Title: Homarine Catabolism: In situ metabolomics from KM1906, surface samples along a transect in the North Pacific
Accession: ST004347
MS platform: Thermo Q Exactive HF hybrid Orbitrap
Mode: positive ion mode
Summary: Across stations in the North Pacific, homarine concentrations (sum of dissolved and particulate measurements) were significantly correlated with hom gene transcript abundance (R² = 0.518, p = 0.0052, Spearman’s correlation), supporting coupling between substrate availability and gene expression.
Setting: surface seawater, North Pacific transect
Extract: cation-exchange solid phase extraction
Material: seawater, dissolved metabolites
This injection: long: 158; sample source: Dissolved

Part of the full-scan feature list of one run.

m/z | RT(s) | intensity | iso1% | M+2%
168.110 | 100 | 2.2e4 | - | -
272.223 | 100 | 2.0e4 | - | -
223.133 | 100 | 2.0e4 | - | -
237.185 | 100 | 1.7e4 | - | -
168.158 | 100 | 1.6e4 | - | -
171.102 | 101 | 7.3e4 | - | -
261.121 | 101 | 6.4e4 | - | -
229.073 | 101 | 5.5e4 | - | -
276.182 | 101 | 3.8e4 | - | -
135.081 | 101 | 3.1e4 | - | -
229.144 | 101 | 3.0e4 | - | -
129.091 | 101 | 2.6e4 | - | -
99.081 | 101 | 2.5e4 | - | -
87.045 | 102 | 4.9e4 | - | -
193.123 | 102 | 2.8e4 | - | -
223.170 | 102 | 2.4e4 | - | -
200.179 | 102 | 1.8e4 | - | -
101.097 | 103 | 6.0e4 | - | -
83.086 | 103 | 5.8e4 | - | -
91.042 | 103 | 5.7e4 | - | -
233.079 | 103 | 5.5e4 | - | -
183.138 | 103 | 5.1e4 | - | -
318.028 | 103 | 5.1e4 | - | -
225.149 | 103 | 4.7e4 | - | -
197.154 | 103 | 4.7e4 | - | -
288.290 | 103 | 4.3e4 | - | -
232.191 | 103 | 4.3e4 | - | -
177.112 | 103 | 4.1e4 | - | -
255.102 | 103 | 4.0e4 | - | -
300.160 | 103 | 3.5e4 | - | -
286.202 | 103 | 3.3e4 | - | -
212.033 | 103 | 3.1e4 | - | -
235.181 | 103 | 3.1e4 | - | -
474.895 | 103 | 2.9e4 | - | -
157.086 | 103 | 2.8e4 | - | -
316.212 | 103 | 2.8e4 | - | -
213.113 | 103 | 2.6e4 | - | -
179.107 | 103 | 2.5e4 | - | -
302.233 | 103 | 2.4e4 | - | -
313.177 | 103 | 2.0e4 | - | -
